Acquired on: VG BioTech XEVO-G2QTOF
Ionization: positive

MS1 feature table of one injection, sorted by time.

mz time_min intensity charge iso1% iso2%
190.955 9.01 1.4e2 - - -
153.130 9.01 1.4e2 - - -
163.035 9.01 2.5e2 - - -
158.006 9.01 1.5e2 - - -
223.990 9.03 1.9e2 - - -
213.182 9.03 1.2e2 - - -
160.095 9.03 1.4e2 - - -
131.536 9.03 2.2e2 - - -
297.247 9.03 1.9e2 - - -
186.986 9.06 3.6e2 - - -
156.988 9.06 2.0e2 - - -
148.059 9.06 1.6e2 - - -
91.505 9.06 2.6e2 - - -
131.532 9.07 2.0e2 - - -
112.521 9.07 1.7e2 - - -
223.987 9.07 2.3e2 - - -
281.246 9.07 1.9e2 - - -
171.150 9.08 1.8e2 - - -
227.200 9.08 1.7e2 - - -
147.930 9.08 1.9e2 - - -
279.234 9.08 2.6e2 - - -
142.122 9.08 2.4e2 - - -
163.035 9.09 3.3e2 - - -
130.048 9.09 2.9e2 - - -
102.127 9.09 1.4e2 - - -
163.043 9.09 2.7e2 1 16 -
449.113 9.09 1.8e2 - - -
91.501 9.09 1.5e2 - - -
188.964 9.10 1.3e2 - - -
284.329 9.10 4.4e2 - - -
225.184 9.10 1.4e2 - - -
141.983 9.11 3.0e2 - - -
158.966 9.11 2.4e2 - - -
337.270 9.11 1.8e2 - - -
158.001 9.11 1.5e2 - - -
279.229 9.12 2.3e2 - - -
165.983 9.12 1.4e2 - - -
130.007 9.12 1.6e2 - - -
478.304 9.13 2.1e2 - - -
94.044 9.13 1.7e2 - - -
148.060 9.13 1.9e2 - - -
149.933 9.13 1.3e2 - - -
176.089 9.13 1.6e2 - - -
479.292 9.13 1.2e2 - - -
158.003 9.14 2.1e2 - - -
284.910 9.15 2.1e2 - - -
160.097 9.15 1.5e2 - - -
143.956 9.15 1.3e2 - - -
163.039 9.16 3.3e2 - - -
85.077 9.16 1.3e2 - - -
141.988 9.16 1.3e2 - - -
521.333 9.17 1.8e2 - - -
142.119 9.17 1.5e2 - - -
176.095 9.17 1.9e2 - - -
279.237 9.17 1.8e2 - - -
281.243 9.17 1.6e2 - - -
101.072 9.17 1.5e2 - - -
91.502 9.17 2.5e2 - - -
297.245 9.17 2.0e2 - - -
281.254 9.17 1.7e2 - - -
85.073 9.17 1.3e2 - - -
184.990 9.18 4.6e2 - - -
149.933 9.18 1.9e2 - - -
130.010 9.18 1.7e2 - - -
251.139 9.18 1.5e2 - - -
131.538 9.18 1.3e2 - - -
251.199 9.18 1.3e2 - - -
158.005 9.19 2.1e2 - - -
94.047 9.19 1.5e2 - - -
157.999 9.19 1.4e2 - - -
200.202 9.19 2.0e2 - - -
153.124 9.20 1.2e2 - - -
223.987 9.21 2.2e2 - - -
297.241 9.23 2.0e2 - - -
110.018 9.23 1.8e2 - - -
284.914 9.23 1.8e2 - - -
106.086 9.23 1.6e2 - - -
151.037 9.23 1.2e2 - - -
94.044 9.23 1.2e2 - - -
284.328 9.24 2.1e2 - - -
195.991 9.24 2.0e2 - - -
449.106 9.24 1.7e2 - - -
256.915 9.24 1.5e2 - - -
91.500 9.24 1.4e2 - - -
165.981 9.24 1.3e2 - - -
148.056 9.24 1.3e2 - - -
151.033 9.25 1.5e2 - - -
142.123 9.25 3.0e2 - - -
158.960 9.25 2.4e2 - - -
186.980 9.26 3.7e2 - - -
190.956 9.26 2.7e2 - - -
141.983 9.26 2.1e2 - - -
110.022 9.26 2.0e2 - - -
355.102 9.26 1.6e2 - - -
114.017 9.26 1.5e2 - - -
153.128 9.26 1.3e2 - - -
163.038 9.26 3.2e2 - - -
241.216 9.27 1.5e2 - - -
449.116 9.27 1.2e2 - - -
141.986 9.27 1.2e2 - - -
158.002 9.27 1.7e2 - - -
91.008 9.27 1.5e2 - - -
479.301 9.28 2.1e2 - - -
149.930 9.28 1.9e2 - - -
279.223 9.28 1.6e2 - - -
479.290 9.28 1.3e2 - - -
251.201 9.29 1.3e2 - - -
156.987 9.29 1.3e2 - - -
283.256 9.29 1.3e2 - - -
449.106 9.30 1.9e2 - - -
281.245 9.30 1.5e2 - - -
113.017 9.31 2.8e2 - - -
91.507 9.31 2.0e2 - - -
148.060 9.32 2.1e2 - - -
413.337 9.32 1.3e2 - - -
279.232 9.32 2.0e2 - - -
195.993 9.32 1.6e2 - - -
140.994 9.33 2.6e2 - - -
131.533 9.33 2.4e2 - - -
281.249 9.33 1.5e2 - - -
132.531 9.33 2.0e2 - - -
186.982 9.34 3.5e2 - - -
521.336 9.34 2.6e2 - - -
110.019 9.34 1.8e2 - - -
156.991 9.34 2.1e2 - - -
153.128 9.34 1.7e2 - - -
223.991 9.34 1.5e2 - - -
451.148 9.34 1.3e2 - - -
326.381 9.35 2.4e2 - - -
281.240 9.35 1.7e2 - - -
101.069 9.35 1.4e2 - - -
140.990 9.35 2.3e2 - - -
188.958 9.35 2.2e2 - - -
158.964 9.35 1.5e2 - - -
139.982 9.35 3.2e2 - - -
478.302 9.35 2.1e2 - - -
353.271 9.36 1.4e2 - - -
279.227 9.36 2.0e2 - - -
190.957 9.36 1.8e2 - - -
141.978 9.36 1.6e2 - - -
326.376 9.37 4.0e2 - - -
147.929 9.37 1.9e2 - - -
142.991 9.37 1.3e2 - - -
113.014 9.38 4.3e2 - - -
326.380 9.38 2.9e2 - - -
142.123 9.41 2.9e2 - - -
113.017 9.42 4.3e2 - - -
158.985 9.42 1.2e2 - - -
335.201 9.42 1.5e2 - - -
186.979 9.42 3.4e2 - - -
311.258 9.42 2.2e2 - - -
130.966 9.42 1.3e2 - - -
142.121 9.44 2.6e2 - - -
147.927 9.45 1.3e2 - - -
112.522 9.45 2.1e2 - - -
101.071 9.45 2.0e2 - - -
449.117 9.45 1.5e2 - - -
353.082 9.45 1.4e2 - - -
355.099 9.45 1.3e2 - - -
149.928 9.46 2.0e2 - - -
141.986 9.46 1.9e2 - - -
153.128 9.46 1.6e2 - - -
142.125 9.46 1.9e2 - - -
255.235 9.47 2.8e2 - - -
213.187 9.47 1.2e2 - - -
182.959 9.47 1.4e2 - - -
223.988 9.48 2.1e2 - - -
297.247 9.48 1.9e2 - - -
176.090 9.48 1.3e2 - - -
282.253 9.48 1.2e2 - - -
131.532 9.48 2.8e2 - - -
160.097 9.48 1.6e2 - - -
142.118 9.48 1.3e2 - - -
130.049 9.48 3.4e2 - - -
311.256 9.48 1.4e2 - - -
256.915 9.49 1.6e2 - - -
91.499 9.49 2.2e2 - - -
171.149 9.49 1.8e2 - - -
106.086 9.50 1.6e2 - - -
449.112 9.50 1.5e2 - - -
153.128 9.50 1.3e2 - - -
355.106 9.51 1.7e2 - - -
223.984 9.51 1.8e2 - - -
83.060 9.51 1.2e2 - - -
279.232 9.51 2.4e2 - - -
158.960 9.52 2.5e2 - - -
85.077 9.52 1.5e2 - - -
251.137 9.52 1.3e2 - - -
284.912 9.53 1.5e2 - - -
143.958 9.53 1.4e2 - - -
131.533 9.53 3.2e2 - - -
91.503 9.54 3.4e2 - - -
281.247 9.54 2.9e2 - - -
190.952 9.54 1.8e2 - - -
147.927 9.55 1.9e2 - - -
130.046 9.55 1.8e2 - - -
190.956 9.55 2.0e2 - - -
147.075 9.55 1.4e2 - - -
112.519 9.58 3.0e2 - - -
449.104 9.58 2.5e2 - - -
